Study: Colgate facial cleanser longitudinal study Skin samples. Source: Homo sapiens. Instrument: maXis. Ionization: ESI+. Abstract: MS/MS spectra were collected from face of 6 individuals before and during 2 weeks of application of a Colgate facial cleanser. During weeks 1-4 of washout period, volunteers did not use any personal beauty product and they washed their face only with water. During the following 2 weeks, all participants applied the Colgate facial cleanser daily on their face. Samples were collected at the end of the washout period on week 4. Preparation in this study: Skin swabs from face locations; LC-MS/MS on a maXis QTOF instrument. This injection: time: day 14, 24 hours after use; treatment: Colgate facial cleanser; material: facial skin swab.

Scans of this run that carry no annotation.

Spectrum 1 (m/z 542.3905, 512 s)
81.031:28
101.095:8
115.076:5
115.111:72
116.114:4
117.090:27
173.153:100
174.157:8
175.133:16
185.134:16
214.154:18
231.194:33
233.173:16
243.176:10
249.206:6
250.207:4
255.155:5
289.238:11
291.217:6
307.249:4
311.220:5
347.281:7
369.262:8
371.236:8
387.271:5
427.293:6
429.281:18
487.325:7

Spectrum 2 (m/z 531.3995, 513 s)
99.080:9
99.116:4
115.077:15
115.111:40
116.114:9
117.091:100
118.094:5
155.177:4
166.130:5
173.153:40
174.158:13
175.133:68
176.134:14
193.148:4
231.191:3
233.172:37
234.177:7
291.217:14
292.222:6
309.230:3
317.180:3
349.251:7
363.176:3
408.308:4
473.362:4
475.301:3
483.357:5
528.386:3

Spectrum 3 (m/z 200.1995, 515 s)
140.074:6
171.137:14
177.954:11
182.954:15
200.197:100

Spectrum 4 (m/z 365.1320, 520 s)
99.115:62
225.260:57
237.206:36
249.141:48
255.144:100
321.298:61
324.029:70
331.229:50
348.291:39
363.197:71

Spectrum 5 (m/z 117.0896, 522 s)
116.108:100

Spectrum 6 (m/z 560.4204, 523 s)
99.080:4
101.095:5
115.076:9
115.111:88
116.115:3
117.090:100
118.094:7
173.153:77
174.157:9
175.133:74
176.133:5
231.194:10
233.175:48
234.177:8
291.216:26
292.224:4
309.227:4
349.259:7
407.297:8
465.340:4

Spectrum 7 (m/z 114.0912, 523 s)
86.061:12
114.090:100

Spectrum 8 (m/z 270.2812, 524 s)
211.092:14
270.279:100

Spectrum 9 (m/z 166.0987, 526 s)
124.088:100

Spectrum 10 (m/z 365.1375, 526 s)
137.052:16
175.075:10
230.862:4
265.099:12
277.182:14
284.299:11
303.151:8
363.114:12
363.159:14
363.225:17
365.139:100

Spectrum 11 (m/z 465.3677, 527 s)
135.078:6
153.086:17
153.161:8
178.128:14
193.156:23
193.193:17
211.130:14
223.206:12
267.006:15
283.037:7
283.169:13
294.222:12
319.202:8
327.175:24
378.337:17
386.275:14
407.332:12
447.379:9
463.293:15
463.314:14
463.383:15
465.374:100

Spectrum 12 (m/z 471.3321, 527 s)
185.032:9
205.190:12
215.109:17
215.953:13
221.189:15
234.182:4
307.255:8
337.328:7
385.201:9
411.349:8
411.404:12
452.341:7
468.368:5
469.239:5
471.335:100

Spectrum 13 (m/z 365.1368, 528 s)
87.049:15
208.104:12
258.114:12
284.293:13
331.178:13
339.381:16
349.202:6
363.355:7
365.132:100

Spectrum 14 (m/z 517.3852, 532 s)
107.088:7
121.108:7
131.083:9
143.051:8
189.087:7
194.169:4
196.057:3
217.159:9
233.119:22
233.161:3
233.261:4
234.126:11
235.120:9
251.127:8
251.148:5
261.146:6
262.185:7
262.253:3
411.300:5
414.356:4
425.313:7
469.312:5
496.468:5
514.427:5
515.201:5
515.354:29
517.390:100

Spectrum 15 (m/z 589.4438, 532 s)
99.079:3
101.094:8
115.074:12
115.111:67
116.115:4
117.090:100
118.094:5
173.152:81
174.156:11
175.132:77
176.134:8
231.194:11
233.174:53
234.176:9
291.215:23
292.218:4
349.256:11
407.297:4

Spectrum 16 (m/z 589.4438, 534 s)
99.080:6
101.096:9
115.075:14
115.111:72
116.116:7
117.091:100
118.094:7
173.121:4
173.153:92
174.157:10
175.131:82
176.134:5
231.157:4
231.195:13
233.174:52
234.177:10
251.183:3
291.216:26
349.256:13
367.264:3
407.296:4
408.304:4
465.338:5

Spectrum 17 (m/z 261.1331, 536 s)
183.087:25
207.137:14
209.200:12
220.114:4
244.881:18
245.115:12
255.905:14
259.119:18
261.137:100

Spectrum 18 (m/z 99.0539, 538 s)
98.987:32
99.053:100

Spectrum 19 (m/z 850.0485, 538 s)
159.143:3
166.026:5
411.947:4
523.953:4
543.956:4
635.978:3
675.975:11
676.990:3
807.997:100
808.997:13
810.017:4
850.040:29

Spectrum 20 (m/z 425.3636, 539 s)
99.045:20
124.082:22
125.098:32
127.115:27
143.110:29
149.123:20
158.107:21
169.842:22
171.136:51
172.138:18
175.134:19
186.156:25
189.144:28
213.187:17
219.206:24
223.203:25
233.226:20
237.221:64
255.229:57
255.256:18
258.146:16
275.721:20
343.330:18
375.368:15
379.326:60
380.317:12
407.356:23
425.368:100

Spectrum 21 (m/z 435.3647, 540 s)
98.958:10
98.984:100
116.993:15
143.106:7
175.150:5
267.173:7
268.166:6
293.179:7
317.213:5
364.206:4
413.198:9
433.243:6
433.275:7

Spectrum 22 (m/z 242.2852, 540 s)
95.085:100
103.035:68
183.987:98

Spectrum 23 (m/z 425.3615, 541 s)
109.103:23
125.093:18
131.085:29
143.103:43
153.130:24
171.137:100
176.145:21
191.178:27
205.194:20
221.195:28
234.178:16
239.161:27
255.230:20
297.267:33
347.174:27
351.374:24
357.228:24
379.328:33
380.325:59
380.985:22
407.277:26
407.359:19
423.219:16
423.402:29
425.368:50

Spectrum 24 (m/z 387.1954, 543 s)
163.097:4
178.968:12
223.064:14
227.181:15
265.138:21
341.183:23
341.348:23
360.186:11
367.358:8
369.226:10
371.209:10
385.168:12
385.286:21
385.344:12
387.194:100

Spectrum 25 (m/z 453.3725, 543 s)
86.095:77
131.086:100
171.132:37
189.158:12
213.159:20
235.091:27
243.206:45
261.177:71
263.248:71
264.246:83
283.156:60
365.017:21
393.349:39
417.315:57
422.380:48
435.389:37

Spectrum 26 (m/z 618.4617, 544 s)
99.079:4
101.095:9
115.075:10
115.111:72
116.114:7
117.090:100
118.093:6
159.135:4
173.153:96
174.156:10
175.132:82
176.137:6
231.195:13
233.174:50
234.179:8
289.234:3
291.215:22
292.219:4
349.257:11
407.298:5
465.341:5

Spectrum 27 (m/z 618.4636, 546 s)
99.079:4
101.095:8
115.076:14
115.112:76
116.114:11
117.091:96
157.121:6
159.137:7
173.119:5
173.153:100
174.157:12
175.133:95
176.135:11
231.159:5
231.195:14
233.175:56
234.178:8
291.216:23
292.219:3
349.259:11
407.300:11
465.353:6

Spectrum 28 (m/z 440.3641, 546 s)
90.055:27
174.139:15
179.147:22
185.129:17
201.156:5
213.134:37
255.213:100
259.221:41
269.224:17
271.243:19
286.194:15
287.208:21
292.043:32
297.266:21
311.267:17
329.257:25
333.299:17
357.317:16
367.354:23
368.352:20
407.342:22
425.346:23

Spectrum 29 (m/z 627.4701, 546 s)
115.111:67
117.090:56
173.155:100
174.154:14
175.135:18
214.153:8
231.196:26
232.193:6
233.178:23
243.176:10
249.208:8
250.207:5
255.165:6
272.200:8
289.233:13
291.215:13
311.216:7
313.203:8
347.288:8
369.265:8
371.241:7
387.274:6
389.259:5
427.297:7
429.290:8
445.314:5
485.356:6
601.433:9

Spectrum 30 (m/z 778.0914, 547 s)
101.058:10
141.161:11
175.135:13
228.912:8
229.223:9
256.230:9
267.236:11
269.259:17
283.264:13
284.263:11
295.265:12
296.270:11
297.926:15
319.224:9
329.321:11
409.960:9
440.002:16
465.352:9
487.407:10
541.976:12
561.964:8
663.441:8
664.451:14
693.993:100
694.999:24
736.038:25
736.086:10
778.091:35

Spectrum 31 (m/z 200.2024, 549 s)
90.020:17
102.091:100
116.106:93
183.133:91

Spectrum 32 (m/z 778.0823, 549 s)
108.087:14
205.139:11
211.109:11
215.157:10
219.138:10
248.914:11
255.228:23
267.239:19
269.245:14
278.183:11
284.271:13
291.213:15
299.065:10
309.273:11
324.233:11
337.233:11
391.318:11
403.342:12
449.960:29
495.257:15
541.962:12
561.986:11
663.450:13
664.451:23
693.991:100
694.994:31
736.052:44
778.086:67

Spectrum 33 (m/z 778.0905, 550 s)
97.063:8
105.073:8
135.080:9
173.109:8
175.131:7
205.143:7
228.912:10
233.180:8
235.982:8
243.942:9
246.915:8
255.226:10
255.982:12
257.245:7
269.242:11
281.262:10
318.930:8
409.946:13
464.325:7
541.960:14
564.378:9
579.995:7
648.327:8
663.441:15
693.993:100
695.001:16
736.022:20
778.085:21

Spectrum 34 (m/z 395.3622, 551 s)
80.052:16
111.116:13
123.116:9
127.112:13
163.146:12
205.193:8
255.130:8
255.212:11
363.358:14
367.343:12
375.318:9
395.362:100

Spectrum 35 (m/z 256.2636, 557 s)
102.094:14
138.140:15
158.112:6
226.146:16
237.192:13
254.216:20
256.266:100

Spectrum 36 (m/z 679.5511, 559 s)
107.087:7
115.113:30
117.093:14
157.136:9
159.137:6
163.101:6
173.121:6
173.156:38
174.159:9
175.129:30
191.169:7
231.194:18
233.171:24
234.185:8
251.186:7
255.238:16
291.214:12
292.229:7
307.120:7
349.253:15
383.142:7
459.266:6
524.394:11
543.365:7
594.030:6
677.428:14
677.492:8
679.545:100

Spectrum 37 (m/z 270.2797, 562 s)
111.085:80
113.065:81
123.082:100
175.106:62
228.201:84
229.202:20
251.123:66
268.268:53

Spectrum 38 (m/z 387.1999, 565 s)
153.127:8
169.095:8
175.145:14
231.106:8
245.126:8
248.264:9
251.133:6
257.206:3
267.164:18
279.201:14
289.010:6
291.858:7
339.350:15
341.196:11
368.194:12
385.214:9
385.257:21
385.339:57
387.197:100

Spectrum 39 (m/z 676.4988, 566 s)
99.079:6
101.096:8
115.076:9
115.112:62
116.118:5
117.091:77
118.095:4
159.137:3
173.117:3
173.154:100
174.157:9
175.134:72
176.136:7
191.166:4
231.162:4
231.197:22
233.175:51
234.180:6
291.219:26
292.221:5
349.262:12
350.259:4
367.271:4
407.297:7
465.347:5
483.354:3
581.425:3

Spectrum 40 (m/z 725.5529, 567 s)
118.092:2
135.115:2
165.134:3
173.150:3
203.104:1
213.055:2
217.057:2
228.130:2
282.242:2
283.210:2
286.011:2
309.170:2
327.201:2
362.234:2
379.244:2
383.144:2
390.316:2
413.282:1
415.153:2
495.256:2
533.265:2
551.356:2
552.336:2
663.443:2
721.595:5
722.589:1
723.579:2
725.551:100

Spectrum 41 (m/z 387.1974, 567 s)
111.077:16
171.007:5
197.115:9
264.240:17
334.979:22
339.339:13
341.191:24
385.251:38
385.298:39
385.334:25
387.201:100

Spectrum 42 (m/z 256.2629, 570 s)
197.111:24
221.159:27
235.156:14
238.206:15
256.266:100

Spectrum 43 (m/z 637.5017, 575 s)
95.082:1
103.070:1
109.060:1
183.102:1
190.114:1
200.135:1
221.080:1
221.134:1
223.220:1
224.236:1
279.167:1
281.261:1
282.252:1
293.165:1
307.260:1
311.230:1
333.222:1
337.096:1
381.338:1
384.281:1
423.371:1
602.400:1
618.654:1
619.507:1
620.590:1
622.609:1
635.518:12
637.497:100

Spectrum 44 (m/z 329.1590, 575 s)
197.077:10
241.125:5
269.171:15
309.806:8
309.860:4
312.155:10
327.180:19
329.157:100

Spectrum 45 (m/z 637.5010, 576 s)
125.082:3
147.112:4
159.109:2
179.115:2
229.074:2
242.204:2
264.264:3
282.249:6
293.245:2
307.262:2
323.197:2
328.241:4
339.183:2
369.345:3
394.212:2
399.272:2
403.246:2
411.348:2
439.371:3
559.782:2
575.304:2
592.115:2
618.581:2
619.586:2
620.619:2
634.530:2
635.516:12
637.503:100

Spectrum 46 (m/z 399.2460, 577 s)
153.086:18
199.066:23
199.131:9
212.198:20
217.156:20
299.164:100
305.271:19
356.189:8
383.326:16
397.168:15
397.264:18
397.376:20
397.409:22
397.443:13
399.246:41

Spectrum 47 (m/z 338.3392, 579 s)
121.058:11
161.097:13
170.144:3
179.071:22
191.184:12
194.993:3
255.136:5
261.114:9
303.315:8
305.140:13
319.293:16
321.307:13
338.337:100

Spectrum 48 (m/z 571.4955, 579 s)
89.057:5
93.069:7
97.060:4
97.096:7
107.083:5
109.100:7
125.071:4
133.090:11
165.062:4
177.087:4
177.113:5
229.219:12
230.209:4
237.221:4
239.166:4
253.209:10
273.248:5
281.244:100
282.248:29
283.243:6
291.215:4
295.238:4
299.052:6
305.250:5
309.270:10
369.332:5
379.243:4
568.448:6

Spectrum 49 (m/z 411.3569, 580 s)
97.100:12
137.098:12
175.114:7
176.145:7
179.173:7
187.110:9
213.164:13
241.191:7
295.203:11
307.190:10
353.253:14
408.041:5
409.221:10
409.391:11
411.358:100

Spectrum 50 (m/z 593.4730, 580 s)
95.085:4
119.080:3
127.077:6
132.103:5
167.111:6
175.109:4
181.128:3
239.009:4
250.960:4
254.285:5
281.139:4
293.182:4
299.316:5
309.328:6
310.313:9
311.306:4
314.314:4
328.356:3
335.293:3
361.204:4
417.245:4
449.291:4
511.431:5
554.011:5
578.596:5
591.497:18
591.649:4
593.475:100

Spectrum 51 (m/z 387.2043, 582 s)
97.061:34
133.097:62
135.080:70
168.144:62
171.098:41
173.121:41
175.150:41
205.109:39
205.157:43
225.147:20
255.122:47
291.267:49
293.209:25
309.174:83
309.206:34
322.312:30
341.207:48
385.295:100
